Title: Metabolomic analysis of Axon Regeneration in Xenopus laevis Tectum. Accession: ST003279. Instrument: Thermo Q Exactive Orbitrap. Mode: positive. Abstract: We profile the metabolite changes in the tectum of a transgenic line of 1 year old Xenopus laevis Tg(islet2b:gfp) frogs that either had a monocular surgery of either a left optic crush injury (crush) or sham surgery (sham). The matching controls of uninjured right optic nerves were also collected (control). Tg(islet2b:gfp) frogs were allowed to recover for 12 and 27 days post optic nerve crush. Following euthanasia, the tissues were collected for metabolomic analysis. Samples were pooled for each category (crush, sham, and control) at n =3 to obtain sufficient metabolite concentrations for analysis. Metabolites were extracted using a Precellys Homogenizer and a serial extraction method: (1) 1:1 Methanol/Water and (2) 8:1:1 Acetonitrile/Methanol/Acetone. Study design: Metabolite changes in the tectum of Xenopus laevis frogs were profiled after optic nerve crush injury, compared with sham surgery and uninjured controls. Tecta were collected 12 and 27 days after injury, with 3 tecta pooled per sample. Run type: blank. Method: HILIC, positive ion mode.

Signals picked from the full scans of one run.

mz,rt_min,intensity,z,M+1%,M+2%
313.197,4.94,2.4e5,-,-,-
256.299,4.94,1.8e5,1,16,2
304.298,4.94,1.4e5,1,24,-
332.330,4.94,1.4e5,1,23,-
255.155,4.94,1.2e5,1,14,-
298.309,4.94,1.2e5,1,18,-
261.130,4.94,1.1e5,1,10,-
305.156,4.94,1.1e5,-,-,-
157.097,4.94,9.5e4,1,6,-
215.124,4.94,8.3e4,1,8,-
349.182,4.94,7.5e4,1,16,-
130.097,4.94,6.6e4,-,-,-
331.207,4.94,6.0e4,1,9,-
393.208,4.94,5.4e4,1,15,-
300.325,4.94,5.3e4,1,18,-
192.122,4.94,5.3e4,1,9,28
196.144,4.94,5.2e4,1,12,-
164.127,4.94,5.1e4,1,7,7
493.311,4.94,4.7e4,1,27,6
111.092,5.00,5.1e4,-,-,-
240.966,5.07,4.8e4,-,-,-
104.107,5.08,2.6e5,-,-,-
105.042,5.11,2.6e5,-,-,-
79.990,5.17,6.9e4,-,-,-
226.951,5.19,9.4e4,1,3,-
104.107,5.23,1.4e5,-,-,-
104.107,5.28,7.8e4,-,-,-
232.115,5.29,1.2e5,1,7,-
226.951,5.29,9.1e4,-,-,-
105.042,5.31,1.3e5,-,-,-
104.107,5.33,1.6e5,1,6,-
74.097,5.33,1.0e5,1,5,-
83.061,5.33,6.5e4,-,-,-
284.330,5.34,2.0e5,1,19,2
232.115,5.34,1.7e5,1,8,-
105.042,5.40,1.5e5,-,-,-
240.966,5.40,5.2e4,1,5,-
74.097,5.51,7.2e4,1,5,-
226.951,5.51,6.9e4,1,3,-
284.330,5.52,6.0e4,1,21,-
74.097,5.54,7.1e4,1,5,-
105.042,5.56,7.8e4,-,-,-
74.097,5.59,4.9e4,-,-,-
284.330,5.64,2.3e5,1,21,2
226.951,5.64,1.2e5,1,3,-
104.107,5.65,9.5e4,1,5,-
74.097,5.65,7.9e4,-,-,-
232.115,5.65,7.3e4,-,-,-
105.042,5.68,1.2e5,-,-,-
226.951,5.74,6.2e4,-,-,-
113.107,5.74,5.9e4,1,7,-
79.990,5.74,4.9e4,-,-,-
102.091,5.74,4.6e4,-,-,-
74.097,5.77,7.0e4,1,11,-
284.330,5.80,3.0e5,1,19,-
105.042,5.80,2.7e5,-,-,-
232.115,5.80,2.1e5,1,8,-
232.115,5.86,1.9e5,1,0,-
74.097,5.86,5.8e4,-,-,-
226.951,5.86,5.8e4,-,-,-
113.107,5.89,9.5e4,1,7,-
102.091,5.89,6.9e4,-,-,-
83.061,5.89,6.9e4,1,4,-
285.333,5.89,6.1e4,-,-,-
79.990,5.89,5.9e4,-,-,-
106.046,5.89,4.8e4,-,-,-
232.115,5.95,2.9e5,1,8,1
104.107,5.95,1.3e5,-,-,-
113.107,5.95,1.1e5,1,8,-
74.097,5.95,1.0e5,-,-,-
226.951,5.95,5.4e4,-,-,-
273.166,5.95,4.9e4,1,15,-
256.299,5.95,4.5e4,1,17,-
83.061,6.00,6.0e4,-,-,-
74.097,6.02,3.9e5,1,4,-
104.107,6.02,3.7e5,1,5,-
102.091,6.02,9.8e4,1,4,-
79.990,6.02,7.3e4,-,-,-
106.046,6.02,6.8e4,-,-,-
74.097,6.10,3.1e5,1,4,-
102.091,6.10,7.8e4,-,-,-
79.990,6.10,6.3e4,-,-,-
83.061,6.10,6.0e4,-,-,-
74.097,6.18,1.8e5,1,10,-
232.115,6.18,1.7e5,1,8,-
102.091,6.21,1.1e5,1,6,-
83.061,6.21,9.3e4,1,6,-
79.990,6.21,8.5e4,-,-,-
104.107,6.22,3.5e5,1,6,-
74.097,6.22,3.3e5,1,6,-
273.166,6.22,5.6e4,1,10,-
102.091,6.31,9.8e4,1,5,-
83.061,6.31,9.2e4,-,-,-
79.990,6.31,7.5e4,-,-,-
105.042,6.34,1.1e5,-,-,-
74.097,6.34,5.8e4,-,-,-
104.107,6.40,2.0e5,-,-,-
79.990,6.40,5.3e4,-,-,-
83.061,6.41,7.8e4,1,3,-
105.042,6.44,3.3e5,-,-,-
232.115,6.44,2.3e5,1,9,1
74.097,6.44,1.5e5,1,9,-
215.125,6.44,5.9e4,1,9,-
273.166,6.45,8.2e4,1,16,-
217.104,6.45,7.2e4,-,-,-
255.156,6.45,6.5e4,1,12,-
256.299,6.45,6.2e4,1,23,-
304.299,6.45,5.2e4,1,18,-
313.197,6.45,5.0e4,1,15,-
298.309,6.45,4.6e4,1,25,-
113.107,6.49,3.1e5,-,-,-
102.091,6.49,1.9e5,1,5,-
79.990,6.49,1.2e5,-,-,-
83.061,6.49,1.2e5,-,-,-
106.046,6.49,8.1e4,-,-,-
86.097,6.49,6.3e4,-,-,-
111.092,6.49,6.3e4,1,7,-
79.990,6.52,5.6e4,-,-,-
113.107,6.62,1.6e5,-,-,-
232.115,6.62,1.1e5,1,9,-
74.097,6.62,9.7e4,-,-,-
104.107,6.62,9.4e4,-,-,-
113.107,6.73,3.4e5,1,6,-
102.091,6.73,1.9e5,1,5,-
83.061,6.73,1.3e5,1,4,-
79.990,6.73,1.2e5,1,2,11
111.092,6.73,7.7e4,1,7,-
86.097,6.73,5.9e4,1,4,-
217.104,6.73,5.6e4,-,-,-
105.042,6.76,1.0e5,-,-,-
104.107,6.79,1.3e5,-,-,-
232.115,6.81,1.4e5,1,9,-
273.166,6.81,1.1e5,1,13,-
255.156,6.81,8.3e4,1,13,-
217.104,6.81,7.1e4,1,10,-
313.197,6.81,6.1e4,1,16,-
215.125,6.81,6.0e4,-,-,-
256.299,6.81,5.7e4,-,-,-
298.309,6.81,4.8e4,1,21,-
104.107,6.90,2.4e5,1,11,-
102.091,6.90,7.5e4,1,11,-
113.107,6.91,2.9e5,-,-,-
79.990,6.91,1.1e5,-,-,-
83.061,6.91,9.0e4,-,-,-
111.092,6.91,6.4e4,1,7,-
106.046,6.91,5.0e4,-,-,-
86.097,6.91,4.6e4,-,-,-
105.042,6.94,3.0e5,-,-,-
74.097,6.94,1.1e5,-,-,-
217.104,6.94,5.1e4,-,-,-
113.107,6.99,1.2e5,-,-,-
217.104,6.99,4.5e4,-,-,-
232.115,7.07,8.6e4,1,10,-
113.107,7.08,1.7e5,-,-,-
105.042,7.08,1.4e5,1,7,-
273.166,7.08,1.0e5,1,12,1
217.104,7.08,7.2e4,1,9,-
255.156,7.08,6.6e4,1,14,-
256.299,7.08,6.1e4,1,18,-
313.197,7.08,6.1e4,1,18,-
215.125,7.08,5.1e4,1,11,-
304.299,7.08,4.8e4,1,24,-
298.309,7.08,4.4e4,1,17,-
104.107,7.09,6.7e4,-,-,-
273.166,7.15,9.1e4,1,14,-
217.104,7.15,6.0e4,-,-,-
256.299,7.15,5.8e4,1,17,-
313.197,7.15,5.6e4,1,16,-
255.156,7.15,5.4e4,1,17,-
304.299,7.15,4.8e4,1,22,-
298.309,7.15,4.5e4,-,-,-
105.042,7.16,8.9e4,-,-,-
83.061,7.24,6.9e4,-,-,-
232.115,7.25,1.2e5,1,8,1
273.166,7.25,9.6e4,1,12,-
217.104,7.25,7.1e4,1,8,-
255.156,7.25,7.1e4,1,12,-
215.125,7.25,5.9e4,1,8,-
313.197,7.25,5.3e4,1,15,-
256.299,7.25,5.3e4,1,20,-
113.107,7.26,1.9e5,1,8,-
102.091,7.27,1.1e5,-,-,-
83.061,7.27,9.3e4,-,-,-
79.990,7.27,6.8e4,-,-,-
273.166,7.33,5.4e4,1,14,-
284.330,7.34,3.3e5,1,20,-
113.107,7.34,2.2e5,1,8,-
102.091,7.34,1.4e5,1,5,-
83.061,7.34,9.5e4,-,-,-
79.990,7.34,8.4e4,-,-,-
111.092,7.34,5.3e4,-,-,-
255.156,7.34,4.6e4,1,13,-
106.046,7.34,4.6e4,-,-,-
102.091,7.45,9.0e4,1,7,-
83.061,7.45,6.4e4,-,-,-
284.330,7.46,3.9e5,1,20,2
273.166,7.46,7.0e4,1,12,-
232.115,7.46,5.5e4,1,9,-
255.156,7.46,5.2e4,-,-,-
217.104,7.46,4.4e4,-,-,-
74.097,7.55,2.4e5,1,4,-
104.107,7.55,1.8e5,1,6,-
83.061,7.55,4.5e4,-,-,-
217.104,7.56,5.3e4,-,-,-
215.125,7.56,4.6e4,-,-,-
83.061,7.60,1.2e5,-,-,-
79.990,7.60,1.0e5,-,-,-
106.046,7.60,6.2e4,-,-,-
113.107,7.67,2.8e5,1,7,-
102.091,7.67,1.5e5,1,5,-
83.061,7.67,1.2e5,-,-,-
79.990,7.67,9.1e4,-,-,-
273.166,7.67,8.6e4,1,12,-
255.156,7.67,7.0e4,1,12,-
111.092,7.67,6.1e4,-,-,-
217.104,7.67,6.0e4,1,8,-
313.197,7.67,4.8e4,1,17,-
232.115,7.67,4.7e4,1,9,-
256.299,7.67,4.6e4,1,14,-
215.125,7.67,4.4e4,1,10,-
113.107,7.69,1.6e5,1,12,-
113.107,7.75,2.4e5,1,7,-
102.091,7.75,1.4e5,1,5,-
83.061,7.75,1.4e5,-,-,-
79.990,7.75,9.3e4,1,2,-
111.092,7.75,6.1e4,-,-,-
106.046,7.75,4.8e4,-,-,-
104.107,7.77,3.4e5,1,7,-
74.097,7.82,5.5e4,-,-,-
113.107,7.88,7.4e4,-,-,-
215.125,7.91,5.4e4,-,-,-
232.115,7.91,4.9e4,-,-,-
74.097,7.94,2.0e5,1,4,-
104.107,7.94,1.2e5,-,-,-
102.091,7.94,5.3e4,1,6,-
113.107,7.97,2.4e5,1,8,-
273.166,7.97,1.2e5,1,14,-
313.197,7.97,8.0e4,1,16,-
255.156,7.97,7.8e4,-,-,-
217.104,7.97,7.5e4,1,9,-
256.299,7.97,5.5e4,-,-,-
298.309,7.97,4.5e4,1,22,-
304.299,7.97,4.5e4,1,26,-
74.097,8.03,2.2e5,1,4,-
104.107,8.03,1.9e5,1,6,-
273.166,8.03,1.1e5,1,15,-
232.115,8.03,1.1e5,1,9,-
255.156,8.03,9.3e4,1,12,-
102.091,8.03,8.3e4,-,-,-
217.104,8.03,8.0e4,-,-,-
215.125,8.03,7.6e4,1,12,-
313.197,8.03,5.3e4,1,16,-
111.092,8.03,5.3e4,-,-,-
256.299,8.03,4.8e4,1,17,-
284.330,8.11,3.4e5,1,18,-
113.107,8.11,1.9e5,1,8,-
273.166,8.11,7.9e4,1,12,-
255.156,8.11,6.9e4,-,-,-
232.115,8.11,5.1e4,1,12,-
217.104,8.11,5.1e4,1,7,-
215.125,8.11,4.9e4,1,11,-
313.197,8.11,4.6e4,1,16,-
74.097,8.12,1.4e5,-,-,-
104.107,8.12,8.6e4,1,7,-
105.042,8.19,7.1e4,-,-,-
74.097,8.22,9.1e4,-,-,-
113.107,8.29,1.4e5,-,-,-
74.097,8.31,4.8e4,-,-,-
273.166,8.32,8.1e4,1,14,-
232.115,8.32,5.6e4,1,8,-
217.104,8.32,4.8e4,-,-,-
215.125,8.32,4.6e4,1,10,-
284.330,8.33,2.9e5,1,20,2
113.107,8.33,1.9e5,1,9,-
255.156,8.33,6.1e4,1,13,-
313.197,8.33,4.4e4,1,14,-
79.990,8.40,5.3e4,-,-,-
74.097,8.46,9.6e4,-,-,-
104.107,8.46,4.8e4,-,-,-
83.061,8.49,9.5e4,1,4,-
111.092,8.49,5.5e4,1,7,-
284.330,8.50,3.4e5,1,21,-
273.166,8.50,8.1e4,1,11,-
255.156,8.50,6.9e4,1,12,-
217.104,8.50,5.4e4,1,8,-
313.197,8.50,5.1e4,1,19,-
215.125,8.50,4.7e4,1,11,-
102.091,8.53,1.2e5,1,5,-
79.990,8.53,8.1e4,-,-,-
284.330,8.59,2.3e5,1,20,1
273.166,8.59,5.3e4,1,14,-
255.156,8.59,4.5e4,-,-,-
104.107,8.63,1.6e5,1,6,-
102.091,8.63,6.4e4,1,4,-
83.061,8.63,5.5e4,-,-,-
79.990,8.63,4.6e4,-,-,-
74.097,8.71,9.5e4,-,-,-
79.990,8.84,7.8e4,-,-,-
111.092,8.84,5.5e4,-,-,-
284.330,8.85,3.2e5,1,20,2
273.166,8.85,9.7e4,1,13,-
255.156,8.85,7.0e4,1,11,-
313.197,8.85,6.6e4,1,14,-
217.104,8.85,6.2e4,1,9,-
102.091,8.92,4.5e4,-,-,-
284.330,8.95,3.1e5,1,20,3
113.107,8.95,2.3e5,1,8,-
273.166,8.95,9.0e4,1,14,-
255.156,8.95,7.1e4,1,14,-
217.104,8.95,5.7e4,-,-,-
313.197,8.95,5.5e4,1,12,-
215.125,8.95,5.0e4,1,11,-
74.097,8.98,1.8e5,1,6,-
113.107,8.98,1.8e5,-,-,-
104.107,8.98,1.6e5,1,10,-
102.091,8.98,6.3e4,-,-,-
79.990,9.00,5.8e4,-,-,-
241.049,9.00,4.9e4,1,8,-
102.091,9.06,1.1e5,-,-,-
83.061,9.06,7.3e4,-,-,-
284.330,9.10,1.5e5,1,20,-
113.107,9.10,9.5e4,1,9,-
208.039,9.10,5.3e4,-,-,-
104.107,9.11,6.8e4,-,-,-
241.049,9.11,4.9e4,-,-,-
105.042,9.13,1.2e5,-,-,-
273.166,9.16,6.1e4,1,10,-
255.156,9.16,4.5e4,-,-,-
284.330,9.18,2.0e5,1,19,-
79.990,9.18,1.2e5,-,-,-
241.049,9.18,5.1e4,-,-,-
227.033,9.18,4.8e4,1,11,-
105.042,9.23,3.8e5,-,-,-
74.097,9.23,1.9e5,-,-,-
102.091,9.23,6.2e4,-,-,-
79.990,9.23,4.7e4,-,-,-
105.042,9.24,7.1e4,-,-,-
74.097,9.26,1.3e5,-,-,-
104.107,9.26,9.5e4,-,-,-
83.061,9.27,1.6e5,-,-,-
111.092,9.27,6.9e4,-,-,-
106.046,9.27,5.5e4,-,-,-
284.330,9.31,2.1e5,1,21,2
241.049,9.31,6.8e4,1,8,-
227.033,9.31,6.6e4,-,-,-
208.039,9.31,6.5e4,1,7,-
273.166,9.31,6.1e4,1,13,-
255.156,9.31,4.7e4,1,15,-
222.054,9.31,4.7e4,1,8,-
102.091,9.32,1.2e5,-,-,-
83.061,9.32,1.1e5,-,-,-
79.990,9.32,7.8e4,-,-,-
105.042,9.38,3.2e5,1,4,-
104.107,9.38,1.2e5,1,4,-
113.107,9.38,7.9e4,-,-,-
284.330,9.38,5.7e4,1,22,-
83.061,9.38,5.4e4,-,-,-
113.107,9.45,1.5e5,1,8,-
284.330,9.48,1.7e5,1,21,-
208.039,9.48,5.6e4,1,8,-
273.166,9.48,5.0e4,1,17,-
255.156,9.48,4.9e4,1,11,-
241.049,9.48,4.7e4,-,-,-
105.042,9.49,3.5e5,-,-,-
74.097,9.49,1.7e5,-,-,-
104.107,9.49,1.5e5,-,-,-
102.091,9.49,5.4e4,-,-,-
105.042,9.53,4.9e4,-,-,-
102.091,9.54,1.1e5,1,5,-
284.330,9.54,9.0e4,1,21,-
83.061,9.54,8.9e4,-,-,-
79.990,9.54,7.2e4,-,-,-
208.039,9.54,4.4e4,-,-,-
74.097,9.55,2.0e5,1,6,-
102.091,9.63,1.4e5,-,-,-
284.330,9.63,1.0e5,1,20,-
79.990,9.63,7.4e4,-,-,-
83.061,9.63,7.2e4,-,-,-
241.049,9.63,5.4e4,1,9,-
208.039,9.63,4.8e4,1,7,-
113.107,9.91,2.9e5,-,-,-
284.330,9.91,1.9e5,1,20,-
79.990,9.91,1.1e5,-,-,-
208.039,9.91,7.8e4,-,-,-
111.092,9.91,6.6e4,-,-,-
227.033,9.91,6.4e4,-,-,-
106.046,9.91,6.2e4,-,-,-
273.166,9.91,5.3e4,-,-,-
241.049,9.91,5.0e4,-,-,-
284.330,9.99,9.2e4,1,18,-
102.091,9.99,9.0e4,-,-,-
83.061,9.99,7.4e4,-,-,-
284.330,10.05,3.1e5,1,20,-
208.039,10.05,1.3e5,-,-,-
273.166,10.05,9.0e4,-,-,-
227.033,10.05,8.1e4,-,-,-
255.156,10.05,7.7e4,-,-,-
313.197,10.05,7.2e4,1,16,-
167.012,10.05,6.4e4,-,-,-
217.104,10.05,6.1e4,-,-,-
